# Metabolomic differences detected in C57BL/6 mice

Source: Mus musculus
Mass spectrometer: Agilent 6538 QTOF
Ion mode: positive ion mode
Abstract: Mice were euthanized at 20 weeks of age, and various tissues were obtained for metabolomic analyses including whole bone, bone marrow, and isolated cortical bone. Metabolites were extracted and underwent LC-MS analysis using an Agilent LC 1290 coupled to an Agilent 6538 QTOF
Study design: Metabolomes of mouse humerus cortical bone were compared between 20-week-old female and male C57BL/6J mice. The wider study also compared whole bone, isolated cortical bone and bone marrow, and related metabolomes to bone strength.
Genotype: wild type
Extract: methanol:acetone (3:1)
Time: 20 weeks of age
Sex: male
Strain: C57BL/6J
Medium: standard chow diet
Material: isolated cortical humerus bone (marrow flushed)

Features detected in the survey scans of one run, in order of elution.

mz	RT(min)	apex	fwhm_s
1030.225	3.52	1.6e3	10
286.765	3.55	5.5e3	14
114.088	3.55	4.9e3	12
170.850	3.55	4.5e3	19
846.326	3.55	4.2e3	16
176.150	3.55	4.1e3	7
832.350	3.55	3.9e3	14
430.685	3.55	3.7e3	22
622.527	3.55	3.6e3	18
856.355	3.55	3.5e3	14
154.120	3.55	3.5e3	18
680.479	3.55	3.4e3	15
480.605	3.55	3.4e3	18
722.467	3.55	3.3e3	8
596.521	3.55	3.3e3	16
478.610	3.55	3.2e3	15
854.358	3.55	3.2e3	18
106.062	3.55	3.1e3	7
848.324	3.55	3.1e3	14
870.329	3.55	3.1e3	15
740.441	3.55	3.0e3	12
770.397	3.55	3.0e3	7
130.120	3.55	3.0e3	15
754.418	3.55	3.0e3	16
606.551	3.55	3.0e3	12
640.504	3.55	2.9e3	8
812.374	3.55	2.9e3	15
670.455	3.55	2.7e3	14
546.596	3.55	2.7e3	11
536.568	3.55	2.7e3	19
272.178	3.55	2.6e3	10
418.659	3.55	2.6e3	12
428.688	3.55	2.5e3	15
694.466	3.55	2.5e3	7
624.524	3.55	2.5e3	15
308.731	3.55	2.4e3	19
112.109	3.55	2.4e3	11
610.498	3.55	2.3e3	15
898.328	3.55	2.2e3	16
540.563	3.55	2.2e3	12
882.357	3.55	2.1e3	10
482.605	3.55	2.0e3	11
758.406	3.55	2.0e3	10
868.379	3.55	2.0e3	7
1164.110	3.55	1.9e3	12
1046.198	3.55	1.8e3	14
314.767	3.55	1.8e3	27
1014.257	3.55	1.7e3	7
924.348	3.55	1.7e3	10
684.476	3.55	1.7e3	8
1022.189	3.55	1.6e3	8
1148.143	3.55	1.6e3	5
1198.063	3.55	1.6e3	8
1044.201	3.55	1.5e3	10
1132.153	3.55	1.5e3	15
306.736	3.57	7.4e3	19
422.653	3.57	4.1e3	16
712.434	3.57	3.9e3	14
862.301	3.57	3.7e3	12
864.295	3.57	3.7e3	11
240.834	3.57	3.7e3	19
872.329	3.57	3.6e3	12
860.306	3.57	3.4e3	11
654.477	3.57	3.4e3	16
232.149	3.57	3.3e3	12
172.847	3.57	3.2e3	19
488.636	3.57	3.2e3	12
828.352	3.57	3.1e3	15
874.322	3.57	3.0e3	14
504.617	3.57	2.9e3	18
494.581	3.57	2.9e3	15
782.422	3.57	2.8e3	8
620.532	3.57	2.8e3	7
548.598	3.57	2.6e3	15
564.572	3.57	2.5e3	15
866.294	3.57	2.4e3	5
113.105	3.57	2.4e3	14
700.455	3.57	2.3e3	12
1196.059	3.57	2.2e3	12
778.429	3.57	2.0e3	7
972.266	3.57	2.0e3	10
1090.174	3.57	1.9e3	10
1166.113	3.57	1.8e3	8
1002.215	3.57	1.8e3	8
632.554	3.57	1.8e3	20
1078.151	3.57	1.8e3	10
1122.126	3.57	1.8e3	11
768.390	3.57	1.7e3	11
1222.066	3.57	1.7e3	10
1162.109	3.57	1.6e3	8
962.240	3.57	1.6e3	10
1150.129	3.57	1.6e3	8
1008.213	3.57	1.6e3	5
1038.164	3.57	1.5e3	8
1082.146	3.57	1.5e3	7
1206.099	3.57	1.5e3	5
1134.152	3.57	1.5e3	11
1208.086	3.57	1.4e3	14
304.735	3.59	1.2e4	19
302.741	3.59	1.0e4	16
438.624	3.59	6.5e3	12
878.276	3.59	3.6e3	11
496.587	3.59	3.6e3	16
880.270	3.59	3.5e3	11
902.281	3.59	3.4e3	12
728.406	3.59	3.4e3	10
876.278	3.59	3.3e3	10
714.432	3.59	3.3e3	12
888.302	3.59	3.2e3	15
906.273	3.59	3.2e3	11
464.630	3.59	3.1e3	19
562.574	3.59	3.1e3	15
678.484	3.59	3.0e3	18
672.455	3.59	3.0e3	8
886.304	3.59	2.9e3	14
702.407	3.59	2.9e3	10
890.302	3.59	2.8e3	15
696.457	3.59	2.8e3	11
656.471	3.59	2.7e3	10
636.505	3.59	2.7e3	15
920.255	3.59	2.7e3	11
686.434	3.59	2.6e3	8
786.367	3.59	2.6e3	10
788.368	3.59	2.6e3	15
556.536	3.59	2.5e3	11
628.476	3.59	2.4e3	10
258.806	3.59	2.4e3	26
802.344	3.59	2.3e3	11
668.457	3.59	2.3e3	11
790.361	3.59	2.3e3	10
914.307	3.59	2.2e3	15
774.388	3.59	2.2e3	12
710.440	3.59	2.2e3	7
804.345	3.59	2.1e3	10
1156.074	3.59	2.1e3	5
362.692	3.59	2.1e3	7
900.332	3.59	2.0e3	10
498.580	3.59	2.0e3	15
578.549	3.59	2.0e3	16
508.609	3.59	2.0e3	12
1170.052	3.59	2.0e3	10
916.302	3.59	1.9e3	14
614.492	3.59	1.9e3	11
552.547	3.59	1.9e3	14
1020.197	3.59	1.9e3	7
748.383	3.59	1.9e3	8
1004.220	3.59	1.9e3	12
1128.070	3.59	1.8e3	7
868.326	3.59	1.8e3	10
1236.034	3.59	1.8e3	7
1006.217	3.59	1.7e3	10
1064.173	3.59	1.7e3	14
948.253	3.59	1.7e3	10
1036.168	3.59	1.7e3	8
1054.138	3.59	1.6e3	5
974.261	3.59	1.6e3	15
1178.088	3.59	1.6e3	11
1062.179	3.59	1.5e3	16
1098.116	3.59	1.5e3	7
312.771	3.59	1.5e3	27
1214.028	3.59	1.4e3	7
318.716	3.62	9.3e3	16
246.780	3.62	8.8e3	15
244.785	3.62	6.9e3	18
436.623	3.62	6.0e3	10
512.554	3.62	3.8e3	12
910.224	3.62	3.5e3	8
894.248	3.62	3.4e3	12
448.652	3.62	3.4e3	15
440.622	3.62	3.4e3	12
186.822	3.62	3.3e3	15
730.406	3.62	3.1e3	11
912.221	3.62	3.0e3	8
936.232	3.62	3.0e3	11
746.387	3.62	3.0e3	11
904.279	3.62	3.0e3	15
522.586	3.62	2.9e3	15
378.667	3.62	2.9e3	15
496.579	3.62	2.8e3	16
772.386	3.62	2.8e3	12
918.258	3.62	2.7e3	12
514.556	3.62	2.7e3	11
698.459	3.62	2.7e3	15
922.249	3.62	2.6e3	12
924.244	3.62	2.5e3	10
572.508	3.62	2.5e3	11
744.383	3.62	2.5e3	12
926.199	3.62	2.3e3	10
760.361	3.62	2.2e3	11
762.357	3.62	2.2e3	7
396.640	3.62	2.2e3	7
642.494	3.62	2.0e3	14
836.291	3.62	2.0e3	5
394.641	3.62	1.9e3	14
626.472	3.62	1.9e3	15
952.203	3.62	1.8e3	5
954.197	3.62	1.8e3	11
718.378	3.62	1.8e3	8
1240.032	3.62	1.7e3	11
724.459	3.62	1.7e3	12
